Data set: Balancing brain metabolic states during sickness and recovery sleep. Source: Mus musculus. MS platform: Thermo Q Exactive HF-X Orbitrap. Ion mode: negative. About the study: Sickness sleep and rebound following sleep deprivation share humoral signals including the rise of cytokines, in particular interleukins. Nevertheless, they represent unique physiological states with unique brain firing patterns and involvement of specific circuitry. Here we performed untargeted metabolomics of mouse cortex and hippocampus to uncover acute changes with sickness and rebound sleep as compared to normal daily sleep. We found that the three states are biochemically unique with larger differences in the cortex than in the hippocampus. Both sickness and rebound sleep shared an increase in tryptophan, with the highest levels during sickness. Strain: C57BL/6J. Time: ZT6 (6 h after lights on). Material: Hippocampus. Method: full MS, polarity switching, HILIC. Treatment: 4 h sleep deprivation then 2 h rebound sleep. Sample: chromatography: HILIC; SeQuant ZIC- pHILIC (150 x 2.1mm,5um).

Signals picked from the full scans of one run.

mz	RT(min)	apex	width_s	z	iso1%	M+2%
216.9283	10.10	1.6e6	24	-	-	-
316.8688	10.10	1.2e6	11	-	-	-
285.0187	10.10	1.1e6	7	-	-	-
370.9103	10.10	7.5e5	15	-	-	-
412.8820	10.10	6.4e5	15	-	-	-
179.0355	10.10	5.6e5	8	-	-	-
194.9231	10.10	5.2e5	8	-	-	-
178.9515	10.10	5.0e5	8	-	-	-
94.9903	10.10	3.0e5	15	-	-	-
334.8795	10.12	4.2e6	8	1	4	4
254.9132	10.12	3.7e6	9	-	-	-
272.9335	10.12	1.9e6	15	-	-	-
236.9026	10.12	1.5e6	10	-	-	-
314.9053	10.12	1.1e6	12	-	-	-
308.0574	10.12	8.1e5	30	1	12	-
394.8557	10.12	6.4e5	13	-	-	-
135.9449	10.12	4.9e5	17	-	-	-
92.0216	10.12	3.7e5	7	-	-	-
198.9178	10.12	3.6e5	13	-	-	-
436.8276	10.12	3.1e5	10	-	-	-
157.1233	10.14	4.0e6	36	-	-	-
321.0632	10.14	7.2e5	6	-	-	-
266.9675	10.14	5.1e5	10	-	-	-
179.0523	10.14	4.6e5	4	-	-	-
231.0985	10.14	3.3e5	8	-	-	-
299.0148	10.14	3.1e5	10	-	-	-
101.0607	10.15	4.0e6	16	-	-	-
356.9992	10.15	3.9e6	8	1	10	3
133.0263	10.15	2.5e6	6	1	5	-
238.9769	10.15	1.4e6	7	-	-	-
71.0138	10.15	6.9e5	6	-	-	-
454.9762	10.15	5.1e5	8	-	-	-
478.9217	10.15	4.8e5	8	-	-	-
174.0407	10.17	3.6e6	27	-	-	-
275.0216	10.17	2.4e6	8	1	10	-
274.0252	10.17	6.6e5	6	-	-	-
434.9863	10.17	4.9e5	17	-	-	-
380.9449	10.17	3.5e5	8	-	-	-
378.9812	10.17	3.4e5	18	-	-	-
91.0220	10.19	4.4e6	8	-	-	-
121.0294	10.19	4.1e6	6	-	-	-
156.9459	10.19	3.8e6	4	-	-	-
89.0244	10.19	3.1e6	11	-	-	-
230.9910	10.19	1.7e6	9	1	5	-
560.1404	10.19	1.3e6	10	1	20	-
261.0379	10.19	4.6e5	9	-	-	-
237.9805	10.19	4.3e5	7	-	-	-
519.0520	10.19	3.8e5	6	-	-	-
93.0345	10.21	3.7e6	7	-	-	-
71.0138	10.21	7.2e5	8	-	-	-
308.9919	10.21	3.6e5	7	-	-	-
72.9930	10.21	3.4e5	7	-	-	-
279.5665	10.21	3.2e5	8	-	-	-
231.1349	10.23	8.2e5	9	1	12	-
121.0294	10.27	3.7e6	9	-	-	-
93.0345	10.27	3.5e6	9	-	-	-
221.0601	10.27	2.1e6	10	1	8	4
266.0881	10.27	5.3e5	8	-	-	-
319.0370	10.27	3.4e5	9	-	-	-
96.9772	10.29	5.2e5	24	-	-	-
91.0220	10.30	4.4e6	10	1	3	-
207.0145	10.30	1.8e6	8	1	8	-
189.0516	10.30	6.1e5	9	-	-	-
168.9907	10.32	5.5e5	8	-	-	-
156.9460	10.34	3.7e6	17	-	-	-
387.0099	10.34	1.2e6	8	1	9	-
174.9470	10.36	1.4e6	11	-	-	-
171.1390	10.36	1.2e6	7	-	-	-
535.0374	10.36	8.1e5	11	1	16	-
417.0205	10.36	4.0e5	9	-	-	-
314.8801	10.36	3.9e5	16	-	-	-
464.9968	10.36	3.3e5	8	-	-	-
319.0434	10.38	2.9e6	9	1	8	2
207.0145	10.38	2.1e6	8	1	7	-
205.0352	10.38	1.2e6	9	1	7	-
93.0345	10.42	3.6e6	6	-	-	-
80.9746	10.42	8.7e5	25	-	-	-
170.9968	10.42	3.9e5	42	-	-	-
152.9862	10.42	3.1e5	10	-	-	-
121.0294	10.44	3.6e6	8	1	9	-
176.9358	10.44	1.8e6	7	-	-	-
282.0201	10.44	1.1e6	9	2	18	-
143.1076	10.46	2.8e6	7	-	-	-
91.0220	10.47	4.4e6	18	-	-	-
101.0607	10.47	3.9e6	36	-	-	-
129.0920	10.47	2.1e6	15	-	-	-
241.0118	10.47	5.9e5	8	-	-	-
289.1153	10.47	4.4e5	7	-	-	-
102.0559	10.49	7.4e5	249	-	-	-
115.0763	10.53	4.5e6	33	-	-	-
426.0221	10.53	1.4e6	9	1	11	-
134.0471	10.53	1.3e6	176	-	-	-
180.5216	10.53	1.2e6	5	2	12	-
527.9578	10.53	7.3e5	9	1	19	14
263.4752	10.53	6.8e5	9	2	17	-
252.4905	10.53	5.3e5	7	-	-	-
93.0345	10.55	3.6e6	16	-	-	-
121.0294	10.55	3.6e6	6	-	-	-
143.1076	10.55	2.9e6	6	-	-	-
429.0875	10.55	2.8e6	9	1	11	8
219.1753	10.55	2.6e6	6	-	-	-
112.0515	10.55	1.7e6	6	-	-	-
460.0276	10.55	7.1e5	8	1	10	-
527.9702	10.55	5.6e5	9	1	8	-
480.9722	10.55	5.3e5	8	-	-	-
425.0805	10.55	5.3e5	9	1	14	10
500.9719	10.55	4.1e5	9	-	-	-
725.1098	10.55	3.0e5	8	-	-	-
542.9280	10.55	2.9e5	9	-	-	-
138.0195	10.57	3.7e6	28	-	-	-
171.1390	10.57	1.3e6	11	-	-	-
116.9284	10.57	8.8e5	14	-	-	-
538.0147	10.57	7.6e5	9	1	12	-
536.0688	10.57	5.8e5	8	1	18	-
265.1478	10.57	3.5e5	31	-	-	-
363.0478	10.57	3.2e5	8	-	-	-
384.0326	10.57	3.0e5	9	-	-	-
84.0090	10.59	1.9e6	82	-	-	-
209.0301	10.63	7.5e5	5	-	-	-
174.0407	10.64	3.6e6	65	-	-	-
116.9284	10.64	1.5e6	9	-	-	-
196.8947	10.64	1.4e6	19	-	-	-
241.0594	10.64	1.2e6	10	-	-	-
194.9057	10.64	1.2e6	9	-	-	-
274.8722	10.64	3.4e5	19	-	-	-
143.1076	10.66	2.9e6	7	-	-	-
314.8897	10.66	9.5e5	31	-	-	-
336.9997	10.66	7.8e5	8	-	-	-
416.9660	10.66	6.6e5	8	-	-	-
742.0691	10.66	3.0e5	8	1	36	-
519.0521	10.68	2.7e6	6	1	13	4
356.9992	10.68	2.4e6	8	1	7	-
129.0920	10.68	2.1e6	12	-	-	-
275.0885	10.68	1.7e6	7	1	12	-
358.9476	10.68	4.5e5	7	-	-	-
378.9811	10.68	4.2e5	7	-	-	-
294.9152	10.68	3.2e5	12	-	-	-
165.0404	10.70	2.6e6	10	1	5	-
209.0302	10.70	2.3e6	9	1	7	-
112.0515	10.70	1.7e6	8	-	-	-
313.0039	10.70	6.0e5	6	-	-	-
281.0042	10.70	3.8e5	7	-	-	-
456.9682	10.70	3.2e5	7	-	-	-
476.9423	10.70	3.1e5	8	-	-	-
563.1132	10.72	2.5e6	5	1	22	-
202.9879	10.72	4.6e5	7	-	-	-
445.0152	10.72	3.5e5	6	-	-	-
325.0651	10.72	3.4e5	5	-	-	-
262.9628	10.72	3.3e5	5	-	-	-
261.0726	10.72	3.0e5	6	-	-	-
401.0600	10.74	3.3e6	6	1	12	-
434.9862	10.74	3.1e6	8	1	8	-
234.9233	10.74	1.3e6	15	-	-	-
146.0457	10.74	8.1e5	7	-	-	-
96.0090	10.74	6.6e5	8	-	-	-
252.9340	10.74	3.0e5	19	-	-	-
138.0195	10.76	3.3e6	35	-	-	-
489.0762	10.76	2.8e6	4	-	-	-
179.0560	10.76	1.8e6	103	-	-	-
358.9065	10.76	9.1e5	4	-	-	-
374.8659	10.76	7.5e5	8	-	-	-
402.0107	10.76	6.8e5	7	-	-	-
372.9022	10.76	6.2e5	3	-	-	-
401.0508	10.76	5.9e5	6	-	-	-
548.8665	10.76	5.7e5	6	-	-	-
274.8819	10.78	2.4e6	6	-	-	-
130.0326	10.78	1.1e6	7	-	-	-
370.9783	10.78	7.0e5	3	-	-	-
536.9136	10.79	1.2e6	7	-	-	-
105.0192	10.79	4.6e5	7	-	-	-
350.9053	10.83	3.5e6	8	-	-	-
174.9478	10.83	3.3e6	7	-	-	-
106.9645	10.83	3.3e6	16	-	-	-
350.8662	10.83	2.5e6	12	-	-	-
174.9982	10.83	2.4e6	6	-	-	-
80.9632	10.83	9.9e5	9	-	-	-
94.9824	10.83	9.4e5	8	-	-	-
238.9407	10.83	5.8e5	18	-	-	-
173.9489	10.85	4.0e6	13	-	-	-
878.8139	10.85	3.8e6	32	-	-	-
790.8320	10.85	3.3e6	9	-	-	-
205.9385	10.85	1.2e6	19	-	-	-
216.9340	10.85	1.0e6	33	-	-	-
76.9797	10.85	9.2e5	10	-	-	-
374.8864	10.85	6.5e5	13	-	-	-
403.8317	10.85	5.3e5	19	-	-	-
304.2791	10.85	4.0e5	13	-	-	-
87.4762	10.87	4.4e6	9	-	-	-
87.7320	10.87	3.8e6	14	-	-	-
185.9413	10.87	3.6e6	7	-	-	-
548.8540	10.87	2.7e6	11	1	22	-
966.7957	10.87	2.6e6	23	-	-	-
175.6322	10.87	2.5e6	9	-	-	-
174.2845	10.87	2.5e6	9	-	-	-
138.9354	10.87	1.9e6	20	-	-	-
89.0243	10.87	1.4e6	119	-	-	-
550.8425	10.87	9.4e5	19	-	-	-
131.7225	10.87	8.7e5	17	-	-	-
156.3750	10.87	6.0e5	14	-	-	-
157.5199	10.87	5.3e5	16	-	-	-
349.0142	10.87	4.9e5	16	-	-	-
352.8422	10.87	4.8e5	10	-	-	-
196.9148	10.89	1.2e6	9	-	-	-
131.7240	10.89	7.2e5	13	-	-	-
550.8307	10.89	6.4e5	17	-	-	-
374.8784	10.91	4.6e6	25	-	-	-
156.9425	10.91	3.8e6	12	-	-	-
156.9305	10.91	3.6e6	14	-	-	-
174.9443	10.91	3.1e6	13	-	-	-
174.9717	10.91	2.0e6	6	-	-	-
175.6324	10.91	1.4e6	13	-	-	-
78.9646	10.91	1.1e6	12	-	-	-
374.8873	10.91	9.4e5	11	-	-	-
373.8905	10.91	8.6e5	13	-	-	-
156.9553	10.91	6.1e5	14	-	-	-
156.9512	10.92	2.8e6	6	-	-	-
215.9373	10.92	1.2e6	20	-	-	-
201.4124	10.92	1.1e6	10	-	-	-
286.8967	10.92	8.4e5	12	-	-	-
724.8184	10.92	7.8e5	11	-	-	-
249.8846	10.92	5.1e5	14	-	-	-
156.9502	10.94	2.9e6	7	-	-	-
174.9422	10.94	2.4e6	17	-	-	-
305.0685	10.96	1.2e6	7	-	-	-
78.9571	10.96	1.0e6	14	-	-	-
611.1448	10.96	8.8e5	6	-	-	-
879.8156	10.96	7.8e5	19	-	-	-
351.0400	10.96	4.0e5	17	-	-	-
156.9568	10.98	7.4e5	8	-	-	-
386.8576	10.98	4.4e5	4	-	-	-
967.7977	10.98	4.3e5	27	-	-	-
350.9574	10.98	4.2e5	11	-	-	-
113.0243	10.98	3.9e5	113	-	-	-
93.0344	11.02	3.6e6	20	-	-	-
129.0920	11.02	2.3e6	28	-	-	-
88.9879	11.04	9.0e5	10	-	-	-
156.9344	11.04	5.3e5	12	-	-	-
306.8866	11.04	3.8e5	11	-	-	-
350.8814	11.04	3.4e5	11	-	-	-
96.9599	11.05	3.7e6	4	-	-	-
173.0092	11.05	2.0e6	9	-	-	-
174.9980	11.05	1.2e6	9	-	-	-
85.0294	11.05	5.7e5	17	-	-	-
132.0301	11.05	5.3e5	75	-	-	-
101.0606	11.07	4.3e6	10	-	-	-
157.1232	11.07	3.9e6	36	-	-	-
216.9252	11.07	7.3e5	89	-	-	-
138.9705	11.09	3.1e6	6	-	-	-
350.9091	11.11	1.2e6	20	-	-	-
78.9646	11.11	4.0e5	21	-	-	-
174.9344	11.11	3.8e5	7	-	-	-
156.9305	11.13	1.6e6	8	-	-	-
129.0192	11.13	1.0e6	11	-	-	-
342.9388	11.13	9.7e5	9	-	-	-
234.9357	11.13	7.3e5	13	-	-	-
967.2967	11.13	5.1e5	18	-	-	-
174.9215	11.13	3.3e5	15	-	-	-
166.9748	11.15	4.4e5	4	-	-	-
174.8348	11.15	3.2e5	7	-	-	-
121.0293	11.17	4.1e6	39	-	-	-
174.9983	11.17	9.6e5	16	-	-	-
273.9234	11.17	4.2e5	11	-	-	-
143.1076	11.18	3.3e6	31	-	-	-
448.8879	11.18	2.4e6	12	-	-	-
196.9237	11.18	4.8e5	12	-	-	-
526.8931	11.18	4.3e5	8	-	-	-
194.9273	11.20	4.4e6	8	-	-	-
174.9149	11.20	8.5e5	16	-	-	-
175.0002	11.20	4.7e5	18	-	-	-
68.2318	11.20	4.2e5	13	-	-	-
156.9571	11.20	3.6e5	20	-	-	-
98.9558	11.22	6.8e5	11	-	-	-
482.9610	11.22	5.1e5	9	-	-	-
254.9133	11.22	3.6e5	11	-	-	-
146.0458	11.22	3.0e5	12	-	-	-
137.0049	11.24	3.9e5	7	-	-	-
101.0606	11.26	3.7e6	8	-	-	-
275.0173	11.26	1.7e6	8	-	-	-
112.0515	11.26	1.6e6	22	-	-	-
174.9396	11.26	1.5e6	13	-	-	-
450.9812	11.26	1.2e6	8	-	-	-
234.9355	11.26	7.5e5	4	-	-	-
91.0220	11.28	4.5e6	11	-	-	-
121.0293	11.28	3.8e6	3	-	-	-
220.1786	11.28	6.8e5	30	-	-	-
156.9519	11.28	4.3e5	7	-	-	-
879.3151	11.28	4.0e5	15	-	-	-
115.0763	11.30	4.3e6	9	1	9	-
93.0344	11.30	3.7e6	8	-	-	-
96.9695	11.30	3.6e6	13	-	-	-
87.0450	11.30	3.1e6	33	-	-	-
442.0168	11.30	2.4e6	9	1	10	-
86.9757	11.30	1.0e6	8	-	-	-
220.5048	11.30	3.4e5	10	-	-	-
791.3331	11.30	3.0e5	9	2	66	-
138.0195	11.31	3.7e6	11	-	-	-
101.0606	11.33	4.3e6	6	-	-	-
121.0294	11.33	4.0e6	6	-	-	-
174.9369	11.33	3.4e6	4	-	-	-
192.0229	11.33	2.2e6	3	-	-	-
111.0086	11.35	4.0e6	4	-	-	-
156.0302	11.35	3.3e5	49	-	-	-
87.0086	11.37	5.9e5	7	-	-	-
191.0140	11.37	5.1e5	6	-	-	-
201.4123	11.37	3.6e5	11	-	-	-
76.9700	11.37	3.1e5	85	-	-	-
121.0294	11.39	3.8e6	7	-	-	-
143.1076	11.39	3.3e6	11	-	-	-
129.0920	11.39	2.4e6	21	-	-	-
191.0404	11.39	7.2e5	11	-	-	-
87.0450	11.41	3.4e6	10	-	-	-
85.0294	11.41	6.1e5	4	-	-	-
147.0297	11.41	5.1e5	7	-	-	-
173.0091	11.41	4.0e5	10	-	-	-
93.0345	11.43	3.7e6	6	-	-	-
366.9834	11.43	1.7e6	11	1	12	-
129.0192	11.43	8.2e5	15	-	-	-
87.0086	11.43	7.1e5	4	-	-	-
156.9509	11.44	7.9e5	19	-	-	-
604.0699	11.44	3.7e5	8	-	-	-
168.9907	11.48	3.6e6	4	2	15	-
219.1752	11.48	3.0e6	50	-	-	-
156.9406	11.48	4.2e5	18	-	-	-
96.9695	11.52	3.5e6	21	-	-	-
165.0192	11.52	4.3e5	105	-	-	-
514.9525	11.54	3.5e6	9	1	9	6
690.9173	11.54	9.6e5	8	-	-	-
352.8997	11.54	9.2e5	73	-	-	-
305.8752	11.54	6.3e5	10	1	31	39
259.0223	11.54	4.5e5	8	-	-	-
960.8295	11.54	4.0e5	7	-	-	-
217.8932	11.54	4.0e5	9	-	-	-
86.9811	11.54	3.9e5	18	-	-	-
528.8639	11.54	3.8e5	87	-	-	-
612.7580	11.54	3.6e5	11	-	-	-
121.0293	11.56	4.1e6	17	-	-	-
87.0450	11.56	3.1e6	11	-	-	-
872.8478	11.56	3.0e5	12	-	-	-
138.0195	11.59	4.2e6	15	-	-	-
314.8994	11.59	3.5e6	9	-	-	-
205.0351	11.59	3.3e6	8	1	9	-
394.8369	11.59	4.2e5	42	-	-	-
326.8451	11.59	3.9e5	12	2	24	-
87.0451	11.61	2.7e6	3	-	-	-
156.9422	11.61	9.5e5	21	-	-	-
157.1232	11.63	4.1e6	7	-	-	-
174.9747	11.63	3.3e6	9	-	-	-
143.1076	11.65	3.3e6	11	-	-	-
87.0450	11.65	3.1e6	8	-	-	-
156.9607	11.65	6.7e5	6	-	-	-
264.9518	11.65	3.0e5	12	-	-	-
101.0607	11.69	4.4e6	19	-	-	-
214.9365	11.69	3.3e6	18	-	-	-
350.9090	11.69	7.5e5	36	-	-	-
350.8696	11.69	5.2e5	23	-	-	-
254.9229	11.69	5.0e5	29	-	-	-
350.9758	11.69	5.0e5	20	-	-	-
183.9957	11.69	4.4e5	9	-	-	-
368.9991	11.71	1.1e6	8	-	-	-
230.5295	11.71	9.6e5	9	-	-	-
350.9100	11.71	7.9e5	9	-	-	-
86.9811	11.71	4.1e5	11	-	-	-
157.1232	11.72	3.9e6	9	-	-	-
129.0920	11.72	2.3e6	13	-	-	-
156.9425	11.72	1.2e6	19	-	-	-
105.0556	11.72	5.4e5	158	-	-	-
462.0667	11.72	4.9e5	8	-	-	-
174.9984	11.72	4.6e5	20	-	-	-
544.9634	11.72	3.1e5	8	-	-	-
174.9382	11.74	3.2e6	9	-	-	-
156.9424	11.74	9.7e5	23	-	-	-
138.0195	11.76	3.4e6	12	-	-	-
96.9695	11.76	2.6e6	4	-	-	-
174.9642	11.76	8.4e5	6	-	-	-
174.9524	11.78	3.7e6	31	-	-	-
296.8820	11.78	8.1e5	18	-	-	-
174.9747	11.80	3.1e6	4	-	-	-
143.1076	11.82	3.4e6	16	-	-	-
174.9372	11.82	3.0e6	4	-	-	-
176.9357	11.82	2.3e6	37	-	-	-
174.9457	11.82	5.0e5	6	-	-	-
278.8716	11.82	3.7e5	22	-	-	-
93.0345	11.84	4.0e6	8	-	-	-
432.8661	11.84	1.1e6	26	-	-	-
174.9494	11.84	9.3e5	16	-	-	-
350.9088	11.84	7.0e5	10	-	-	-
454.8357	11.84	3.3e5	19	-	-	-
256.9022	11.85	4.4e6	26	-	-	-
96.9695	11.85	2.9e6	9	-	-	-
147.9374	11.85	4.5e5	11	-	-	-
93.0346	11.87	3.3e6	9	-	-	-
174.9610	11.87	2.8e6	35	-	-	-
156.9424	11.87	9.0e5	19	-	-	-
156.9499	11.87	8.0e5	28	-	-	-
350.9332	11.87	7.2e5	100	-	-	-
174.9392	11.89	1.6e6	3	-	-	-
156.9619	11.89	8.7e5	8	-	-	-
354.8792	11.89	5.9e5	44	-	-	-
320.9781	11.89	4.1e5	9	-	-	-
101.0607	11.91	4.1e6	13	-	-	-
